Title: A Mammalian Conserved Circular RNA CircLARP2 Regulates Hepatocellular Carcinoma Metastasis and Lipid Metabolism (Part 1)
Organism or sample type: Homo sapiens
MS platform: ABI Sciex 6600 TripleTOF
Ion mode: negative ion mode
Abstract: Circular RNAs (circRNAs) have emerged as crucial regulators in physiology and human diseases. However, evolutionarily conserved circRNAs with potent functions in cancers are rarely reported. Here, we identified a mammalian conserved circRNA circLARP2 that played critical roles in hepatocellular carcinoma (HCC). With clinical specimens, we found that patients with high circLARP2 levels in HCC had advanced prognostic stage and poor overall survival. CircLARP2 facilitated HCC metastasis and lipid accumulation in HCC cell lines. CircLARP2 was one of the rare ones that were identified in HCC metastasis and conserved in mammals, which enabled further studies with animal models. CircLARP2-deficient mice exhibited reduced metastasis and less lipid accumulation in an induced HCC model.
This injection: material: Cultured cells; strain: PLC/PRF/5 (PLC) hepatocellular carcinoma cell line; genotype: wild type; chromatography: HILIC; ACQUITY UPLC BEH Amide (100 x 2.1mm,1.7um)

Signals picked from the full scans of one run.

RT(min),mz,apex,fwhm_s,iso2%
3.81,550.2848,1.6e5,10,-
3.81,498.8508,1.0e5,82,-
3.81,362.2848,9.3e4,9,-
3.83,669.2696,9.9e4,11,-
3.88,413.2861,3.2e5,11,-
3.88,481.2741,9.2e4,10,-
3.90,462.3283,1.2e5,9,-
3.99,596.3960,1.5e5,11,-
3.99,365.2535,1.2e5,9,-
4.01,403.2660,1.4e5,10,-
4.13,430.8627,9.4e4,142,-
4.15,451.3122,1.1e5,11,-
4.19,572.8557,9.4e4,93,-
4.28,403.3079,1.4e5,10,-
4.28,527.1849,1.0e5,10,-
4.29,385.1923,5.2e5,9,-
4.29,393.2793,2.6e5,9,35
4.29,453.1802,2.3e5,9,-
4.29,589.1553,1.8e5,10,-
4.29,515.1507,1.7e5,11,-
4.29,799.3910,1.4e5,9,-
4.29,446.1627,1.3e5,10,-
4.29,583.1386,1.1e5,11,-
4.29,301.2395,1.0e5,9,-
4.29,459.1972,9.8e4,7,-
4.31,323.2216,2.9e5,9,-
4.31,521.1676,2.6e5,9,-
4.31,391.2096,1.6e5,9,-
4.31,731.4036,1.5e5,6,-
4.31,663.4160,1.5e5,7,-
4.31,651.1264,1.2e5,11,-
4.31,533.4572,1.2e5,6,-
4.31,601.4449,1.1e5,6,-
4.31,313.1927,1.0e5,6,-
4.31,657.1434,9.7e4,11,-
4.33,255.2338,1.2e6,9,-
4.33,231.9322,2.5e5,10,-
4.33,595.4279,1.4e5,6,-
4.33,417.2092,1.0e5,11,-
4.35,355.1596,3.9e5,10,-
4.35,400.1573,1.1e5,9,-
4.51,541.1665,1.7e5,10,16
4.51,381.1755,1.2e5,10,-
4.51,683.1592,1.1e5,10,-
4.53,349.2375,5.7e5,7,-
4.53,615.1713,2.1e5,10,-
4.53,485.2133,1.9e5,9,-
4.53,553.2004,1.2e5,9,-
4.53,609.1541,1.1e5,10,-
4.54,281.2496,9.8e5,7,-
4.54,403.3079,6.6e5,9,-
4.54,411.2080,6.0e5,7,-
4.54,393.2793,5.9e5,10,36
4.54,479.1958,3.0e5,8,-
4.54,547.1836,2.6e5,10,-
4.54,417.2249,2.0e5,7,-
4.54,502.2254,1.8e5,9,-
4.54,677.1419,1.2e5,10,-
4.62,580.4009,1.2e5,14,-
4.71,566.8386,9.3e4,103,-
4.79,427.3016,1.2e5,12,-
4.85,370.8881,9.6e4,26,-
5.01,560.3359,3.2e5,12,-
5.04,628.3238,1.2e5,14,-
5.11,459.3293,1.0e5,8,-
5.47,459.3291,2.4e5,11,-
5.86,572.8555,9.9e4,108,-
5.93,624.4271,1.3e5,7,-
5.95,650.4432,2.9e5,15,-
5.98,443.2493,6.1e5,12,12
5.98,459.3291,9.7e4,42,-
5.98,478.8678,9.2e4,84,-
6.00,489.2554,1.0e5,11,-
6.00,546.8553,1.0e5,100,-
6.07,506.3634,1.2e5,12,-
6.09,583.3796,5.0e5,9,28
6.14,436.8793,1.4e5,270,-
6.14,1368.7702,1.2e5,7,-
6.16,598.8571,9.3e4,12,-
6.18,420.9085,2.7e5,38,-
6.18,520.9121,2.5e5,37,-
6.18,482.8791,2.4e5,14,-
6.18,300.9033,2.3e5,273,-
6.18,588.8995,2.0e5,17,-
6.18,556.8835,1.9e5,19,-
6.18,712.8412,1.3e5,15,-
6.18,282.9370,1.3e5,16,-
6.18,328.9047,1.0e5,11,-
6.18,923.4650,9.9e4,11,-
6.18,774.8128,9.7e4,6,-
6.18,544.8494,9.4e4,14,-
6.20,576.8656,4.0e5,12,-
6.20,582.8828,3.5e5,13,-
6.20,204.9569,2.2e5,11,-
6.20,352.9209,2.1e5,15,-
6.20,285.9095,1.7e5,11,-
6.20,254.9269,1.7e5,16,-
6.20,225.8977,1.6e5,17,-
6.20,284.9328,1.4e5,13,-
6.20,484.8848,1.3e5,14,-
6.20,346.9036,1.3e5,10,-
6.20,396.8923,1.2e5,11,-
6.20,706.8245,1.1e5,10,-
6.20,350.9249,1.1e5,15,-
6.20,468.8986,1.1e5,14,-
6.20,207.9314,1.1e5,11,-
6.20,322.9152,1.1e5,16,-
6.20,280.9392,1.0e5,12,-
6.20,308.9173,1.0e5,24,-
6.20,624.8713,1.0e5,35,-
6.20,1137.4542,1.0e5,13,-
6.20,430.9295,9.2e4,37,-
6.22,446.9074,1.1e6,12,-
6.22,384.9367,8.6e5,17,-
6.22,514.8949,8.4e5,8,-
6.22,440.8903,7.0e5,11,-
6.22,288.9375,6.5e5,12,17
6.22,1326.7586,6.1e5,7,35
6.22,226.9665,6.0e5,12,-
6.22,508.8779,5.0e5,14,-
6.22,452.9247,4.7e5,67,-
6.22,325.1855,4.1e5,11,-
6.22,311.1698,3.8e5,11,-
6.22,294.9544,3.2e5,13,-
6.22,414.8912,3.1e5,11,-
6.22,488.8964,2.8e5,59,-
6.22,332.9231,2.8e5,11,-
6.22,326.9052,2.8e5,13,-
6.22,293.1768,2.7e5,12,-
6.22,362.9424,2.5e5,13,-
6.22,644.8532,2.5e5,11,-
6.22,264.9353,2.4e5,12,-
6.22,399.3242,2.1e5,12,-
6.22,254.9179,2.1e5,17,-
6.22,530.8686,2.1e5,10,-
6.22,217.1125,1.9e5,12,-
6.22,371.9023,1.8e5,11,-
6.22,618.8538,1.7e5,17,-
6.22,434.8734,1.7e5,11,-
6.22,311.9355,1.7e5,14,-
6.22,439.8897,1.6e5,13,-
6.22,365.8859,1.6e5,12,-
6.22,303.9145,1.6e5,10,-
6.22,536.3741,1.4e5,6,-
6.22,536.8863,1.4e5,8,-
6.22,336.9431,1.3e5,13,-
6.22,433.8732,1.2e5,10,-
6.22,638.8370,1.2e5,11,-
6.22,570.8487,1.1e5,14,-
6.22,306.9386,1.1e5,14,-
6.22,255.2336,1.1e5,9,-
6.22,288.9541,1.0e5,25,-
6.22,592.8394,1.0e5,14,-
6.22,388.8757,1.0e5,13,-
6.22,398.9135,9.8e4,19,-
6.22,1394.7433,9.7e4,6,-
6.22,686.8415,9.6e4,20,-
6.22,343.9961,9.6e4,16,-
6.22,323.2217,9.5e4,7,-
6.22,311.0209,9.3e4,15,-
6.22,501.8612,9.2e4,12,-
6.23,372.3051,9.7e5,10,33
6.23,265.1488,8.0e5,12,-
6.23,933.4938,7.9e5,11,15
6.23,256.9559,6.9e5,10,-
6.23,203.0603,6.5e5,12,-
6.23,230.9563,5.1e5,12,-
6.23,278.9158,3.2e5,11,-
6.23,249.9788,2.6e5,10,-
6.23,336.3286,2.5e5,7,-
6.23,258.9172,2.2e5,10,-
6.23,650.8704,2.2e5,14,-
6.23,339.2012,2.2e5,12,-
6.23,550.8666,2.0e5,21,-
6.23,1069.4676,1.9e5,11,-
6.23,356.9249,1.6e5,12,-
6.23,239.9036,1.5e5,12,-
6.23,354.9585,1.4e5,16,-
6.23,552.8721,1.4e5,11,-
6.23,377.2743,1.4e5,10,-
6.23,456.8639,1.4e5,11,-
6.23,718.8590,1.4e5,11,-
6.23,262.9381,1.3e5,15,-
6.23,502.8610,1.3e5,11,-
6.23,612.8369,1.3e5,6,-
6.23,1131.4373,1.3e5,9,-
6.23,233.9312,1.2e5,10,-
6.23,416.8969,1.2e5,9,-
6.23,221.1551,1.2e5,11,-
6.23,765.4741,1.1e5,12,-
6.23,524.8518,1.0e5,24,-
6.23,507.8778,1.0e5,9,-
6.23,351.0135,1.0e5,16,-
6.23,220.1472,9.8e4,12,-
6.25,1001.4807,3.8e5,11,-
6.25,766.5269,1.9e5,10,-
6.25,995.4634,1.4e5,10,-
6.25,297.1538,1.3e5,10,-
6.25,308.9080,1.3e5,11,-
6.25,268.9552,1.1e5,18,-
6.25,210.9500,1.1e5,13,-
6.25,224.9388,1.0e5,5,-
6.25,640.8432,9.7e4,35,-
6.25,246.9371,9.5e4,14,-
6.25,385.1922,9.3e4,8,-
6.27,1063.4507,1.8e5,11,-
6.27,379.9231,1.3e5,15,-
6.27,311.2027,1.3e5,13,-
6.27,236.1059,1.3e5,12,-
6.29,419.2407,6.1e5,7,-
6.29,549.1990,6.0e5,8,-
6.29,487.2285,4.3e5,5,-
6.29,617.1868,4.2e5,7,-
6.29,691.5059,3.9e5,9,-
6.29,555.2161,3.3e5,5,-
6.29,474.1941,2.8e5,9,-
6.29,474.3641,2.3e5,8,-
6.29,397.2458,2.1e5,5,-
6.29,685.1746,2.1e5,7,-
6.29,623.2037,1.9e5,6,-
6.29,232.9153,1.8e5,89,-
6.29,400.9105,1.5e5,18,-
6.29,747.1453,1.1e5,9,-
6.30,413.2236,1.1e6,8,-
6.30,481.2114,5.7e5,7,-
6.30,589.5200,4.6e5,7,-
6.30,657.5082,3.6e5,7,-
6.30,341.2242,2.8e5,7,-
6.30,306.9202,2.6e5,274,-
6.30,543.1821,2.4e5,10,-
6.30,787.4665,2.4e5,8,-
6.30,445.2403,2.0e5,9,-
6.30,725.4954,1.9e5,8,-
6.30,329.2710,1.6e5,9,-
6.30,679.1577,1.6e5,9,-
6.30,793.4873,1.4e5,5,-
6.30,753.1619,1.4e5,8,-
6.30,254.9397,9.8e4,8,-
6.30,533.2215,9.5e4,4,-
6.30,633.1606,9.3e4,6,-
6.32,719.4789,2.1e5,6,-
6.32,238.9323,1.9e5,120,-
6.32,855.4535,1.5e5,6,-
6.32,611.1701,1.5e5,10,-
6.32,368.2431,1.1e5,7,-
6.32,259.9347,1.0e5,41,-
6.34,383.1910,2.5e5,10,-
6.34,231.9321,2.4e5,19,-
6.34,651.4909,2.2e5,6,-
6.36,1123.6784,2.1e5,9,-
6.43,806.5582,9.4e4,9,-
6.47,1352.7747,4.4e5,9,29
6.48,694.4696,1.4e5,12,-
6.48,859.4781,1.2e5,20,-
6.52,791.4904,6.4e5,22,23
6.54,556.8838,1.4e5,58,-
6.54,785.5097,1.3e5,9,-
6.56,717.5222,5.5e5,11,15
6.56,657.5005,1.4e5,9,-
6.56,504.8676,1.2e5,61,-
6.56,618.8540,9.5e4,43,-
6.57,841.5065,1.2e5,18,-
6.57,644.8538,1.2e5,62,-
6.61,961.6089,7.7e5,6,23
6.61,951.5800,6.1e5,8,49
6.61,978.5988,2.0e5,6,-
6.61,1149.6948,1.5e5,8,-
6.61,1029.5963,9.5e4,7,-
6.64,442.8959,1.1e5,101,-
6.66,505.3346,2.6e5,6,-
6.66,459.3291,1.4e5,9,-
6.68,903.4669,3.4e5,10,-
6.70,624.8711,9.4e4,65,-
6.72,867.5219,1.3e5,15,-
6.75,717.4750,1.3e5,23,-
6.77,720.4854,2.7e5,11,-
6.79,368.8910,2.3e5,274,-
6.80,395.9100,1.0e5,58,-
6.82,610.4479,1.9e5,11,-
6.86,817.5064,4.2e5,22,-
6.87,374.9081,1.4e5,148,-
6.87,829.4921,1.3e5,10,-
6.93,588.3673,1.1e5,9,-
6.94,520.3794,4.7e5,9,-
6.94,1340.7743,4.1e5,7,30
6.96,805.4905,5.1e5,11,13
7.03,1431.7904,9.5e4,9,-
7.05,459.3291,1.5e5,7,-
7.07,855.5066,7.4e5,10,15
7.07,645.5005,1.6e5,9,-
7.09,705.5221,6.8e5,9,10
7.09,396.3498,3.0e5,7,-
7.09,1137.6952,1.4e5,9,-
7.09,773.5101,1.3e5,9,-
7.09,923.4952,1.3e5,9,-
7.09,1372.8019,1.2e5,6,42
7.12,422.3657,6.4e5,7,-
7.12,490.3538,1.7e5,9,-
7.14,820.5746,1.0e6,9,16
7.14,867.5217,2.9e5,13,-
7.14,888.5616,1.8e5,9,-
7.14,901.5498,1.0e5,11,-
7.16,806.5089,1.2e5,7,-
7.16,818.5589,1.1e5,10,-
7.16,956.5503,1.1e5,9,-
7.16,760.5529,9.2e4,10,-
7.19,1285.7328,1.1e5,5,-
7.21,763.5639,6.7e5,10,15
7.21,831.5524,1.5e5,9,-
7.21,927.5411,1.2e5,16,-
7.21,824.5332,1.2e5,10,-
7.23,703.5427,1.3e5,9,-
7.25,1243.7219,2.0e5,9,41
7.26,780.5209,2.2e5,10,17
7.26,708.4857,9.5e4,10,-
7.30,864.5053,1.4e5,9,-
7.32,796.5170,7.1e5,9,16
7.34,731.5380,3.5e5,10,-
7.34,717.4743,2.1e5,8,-
7.34,680.4899,1.2e5,11,-
7.35,1438.7729,4.4e5,7,30
7.35,923.4959,2.4e5,9,-
7.35,1506.7618,1.4e5,9,45
7.35,991.4827,1.1e5,9,-
7.35,799.5261,1.1e5,10,-
7.37,675.5113,9.9e4,9,-
7.39,735.5331,5.2e5,9,10
7.41,690.4534,3.6e5,8,14
7.45,1167.7058,6.4e5,7,26
7.45,1442.8056,1.7e5,9,46
7.45,1235.6921,1.3e5,7,-
7.45,778.5279,9.8e4,7,-
7.46,1337.7253,1.9e5,7,-
7.48,1516.8436,3.9e5,9,43
7.48,1269.7368,3.6e5,9,37
7.48,1159.6457,2.3e5,8,-
7.48,454.3924,1.0e5,5,-
7.48,1584.8320,9.5e4,8,-
7.50,949.5122,5.9e5,9,15
7.50,824.5363,3.2e5,7,-
7.50,1017.5015,2.4e5,9,-
7.50,840.5044,1.2e5,20,-
7.50,1085.4871,1.1e5,9,-
7.50,958.5072,1.0e5,7,-
7.50,1223.7322,9.7e4,11,-
7.50,1011.4812,9.6e4,8,-
7.50,664.4227,9.3e4,6,-
7.52,1082.6547,2.3e5,7,25
7.52,706.5059,2.3e5,10,-
7.52,1081.6673,1.3e5,7,-
7.55,843.5079,1.9e5,7,-
7.55,780.4850,1.3e5,15,-
7.55,1024.4861,1.1e5,6,-
7.55,1035.6637,1.0e5,6,-
7.57,678.4748,4.1e5,10,-
7.57,734.5006,2.3e5,14,-
7.57,894.5842,1.3e5,7,-
7.59,652.4584,5.5e5,9,-
7.59,1370.7843,5.5e5,8,27
7.59,701.5264,4.3e5,8,-
7.59,1108.6299,2.5e5,8,-
7.59,592.4371,1.7e5,7,-
7.61,1490.7651,1.1e6,9,29
7.61,743.4900,4.2e5,8,-
7.61,994.6362,4.2e5,8,-
7.61,829.5361,4.1e5,9,-
7.61,1484.7463,3.1e5,8,55
7.61,1438.7531,2.2e5,7,78
7.61,1412.7493,2.1e5,10,78
7.61,769.5054,2.0e5,27,-
7.61,1397.2777,1.9e5,6,-
7.61,1491.2653,1.9e5,4,-
7.61,1506.7390,1.8e5,6,73
7.61,861.4933,1.6e5,10,-
7.61,301.9321,1.6e5,8,-
7.61,1030.6135,1.5e5,8,-
7.61,1453.7616,1.3e5,6,-
7.61,1465.2617,1.2e5,7,-
7.61,1575.7352,1.2e5,6,-
7.61,210.9498,9.3e4,9,-
7.63,794.5107,1.2e6,8,-
7.63,1423.2792,5.5e5,7,-
7.63,1388.7832,4.8e5,7,-
7.63,1456.7695,2.8e5,6,-
7.63,1558.7539,2.6e5,9,-
7.63,1552.7357,2.2e5,9,-
7.63,756.5218,2.2e5,10,-
7.63,1384.7734,1.8e5,4,-
7.63,1023.4840,1.7e5,19,-
7.63,770.5058,1.7e5,30,-
7.63,401.0791,1.7e5,12,-
7.63,1488.2572,1.4e5,4,-
7.63,1397.7794,1.4e5,6,-
7.63,1555.7475,1.4e5,7,-
7.63,1419.7698,1.3e5,6,-
7.63,897.5244,1.2e5,9,-
7.63,1483.7357,1.2e5,6,-
7.63,832.8607,9.2e4,8,-
7.64,956.5000,2.0e5,18,-
7.64,889.5160,1.7e5,18,-
